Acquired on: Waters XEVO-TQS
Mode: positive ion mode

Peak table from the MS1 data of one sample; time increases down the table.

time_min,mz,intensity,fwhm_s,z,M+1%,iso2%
19.36,171.874,3.2e6,41,-,-,-
19.36,178.915,3.1e6,63,-,-,-
19.36,154.272,2.7e6,22,-,-,-
19.41,158.240,4.4e6,66,-,-,-
19.46,165.537,5.1e6,28,-,-,-
19.46,183.012,4.5e6,95,-,-,-
19.46,162.977,4.0e6,165,-,-,-
19.46,162.785,3.6e6,32,-,-,-
19.46,153.824,3.3e6,22,-,-,-
19.46,224.041,3.1e6,22,-,-,-
19.46,312.949,3.0e6,41,-,-,-
19.51,327.030,4.2e6,47,-,-,-
19.51,359.675,4.1e6,44,-,-,-
19.51,152.096,3.9e6,32,-,-,-
19.51,138.078,3.7e6,38,-,-,-
19.51,151.776,3.3e6,25,-,-,-
19.51,209.895,3.2e6,28,-,-,-
19.51,224.105,3.0e6,25,-,-,-
19.51,126.940,2.8e6,16,-,-,-
19.57,210.023,4.6e6,89,-,-,-
19.57,169.954,4.1e6,22,-,-,-
19.57,154.208,3.8e6,35,-,-,-
19.57,275.824,3.6e6,79,-,-,-
19.57,363.579,3.5e6,38,-,-,-
19.57,148.511,3.3e6,22,-,-,-
19.57,152.736,3.2e6,25,-,-,-
19.57,201.830,3.1e6,22,-,-,-
19.57,199.974,3.0e6,41,-,-,-
19.62,135.710,4.2e6,54,-,-,-
19.62,275.696,3.7e6,25,-,-,-
19.62,191.909,3.1e6,25,-,-,-
19.62,208.935,3.1e6,35,-,-,-
19.67,358.714,4.0e6,51,-,-,-
19.67,227.946,3.8e6,76,-,-,-
19.67,165.025,3.8e6,28,-,-,-
19.67,136.222,3.7e6,41,-,-,-
19.67,223.849,3.4e6,73,-,-,-
19.67,151.968,3.3e6,32,-,-,-
19.67,202.214,3.2e6,32,-,-,-
19.67,184.036,3.0e6,22,-,-,-
19.72,346.361,3.6e6,25,-,-,-
19.72,361.083,3.5e6,28,-,-,-
19.72,358.778,3.5e6,44,-,-,-
19.72,153.056,3.3e6,41,-,-,-
19.72,271.983,3.1e6,22,-,-,-
19.78,152.992,4.0e6,38,-,-,-
19.78,167.202,3.8e6,123,-,-,-
19.78,243.179,3.2e6,19,-,-,-
19.78,294.962,3.1e6,44,-,-,-
19.78,182.692,3.1e6,51,-,-,-
19.83,185.124,4.4e6,25,-,-,-
19.83,304.948,4.4e6,146,-,-,-
19.83,279.984,4.0e6,35,-,-,-
19.83,209.767,3.9e6,25,-,-,-
19.83,360.571,3.9e6,76,-,-,-
19.83,303.603,3.9e6,19,-,-,-
19.83,275.888,3.8e6,149,-,-,-
19.83,434.820,3.7e6,22,-,-,-
19.83,141.982,3.4e6,22,-,-,-
19.83,149.599,3.4e6,38,-,-,-
19.88,138.974,4.5e6,136,-,-,-
19.88,181.539,4.4e6,25,-,-,-
19.88,180.643,4.1e6,152,-,-,-
19.88,201.958,3.9e6,22,-,-,-
19.88,127.068,3.6e6,22,-,-,-
19.88,304.755,3.4e6,13,-,-,-
19.88,138.654,3.4e6,22,-,-,-
19.88,163.041,3.1e6,19,-,-,-
19.94,139.102,6.2e6,174,-,-,-
19.94,139.230,4.7e6,184,-,-,-
19.94,138.014,4.2e6,101,-,-,-
19.94,276.080,3.9e6,155,-,-,-
19.94,361.147,3.7e6,28,-,-,-
19.94,195.045,3.4e6,22,-,-,-
19.94,144.415,3.0e6,16,-,-,-
19.99,153.824,4.6e6,117,-,-,-
19.99,124.380,4.2e6,47,-,-,-
19.99,304.563,4.2e6,38,-,-,-
19.99,184.740,3.8e6,41,-,-,-
19.99,170.786,3.5e6,35,-,-,-
19.99,164.193,3.5e6,47,-,-,-
19.99,279.856,3.1e6,19,-,-,-
20.04,190.885,4.2e6,310,-,-,-
20.04,182.756,4.2e6,89,-,-,-
20.04,153.184,3.3e6,22,-,-,-
20.04,359.163,3.1e6,35,-,-,-
20.09,153.952,5.0e6,98,-,-,-
20.09,157.536,4.6e6,149,-,-,-
20.09,153.888,4.2e6,85,-,-,-
20.09,146.527,3.8e6,44,-,-,-
20.09,158.240,3.7e6,89,-,-,-
20.09,184.676,3.5e6,38,-,-,-
20.09,333.431,3.4e6,73,-,-,-
20.09,183.716,3.2e6,16,-,-,-
20.09,163.553,3.1e6,28,-,-,-
20.15,364.091,4.5e6,60,-,-,-
20.15,148.511,3.9e6,101,-,-,-
20.15,337.336,3.6e6,25,-,-,-
20.15,162.849,3.6e6,28,-,-,-
20.15,164.897,3.6e6,41,-,-,-
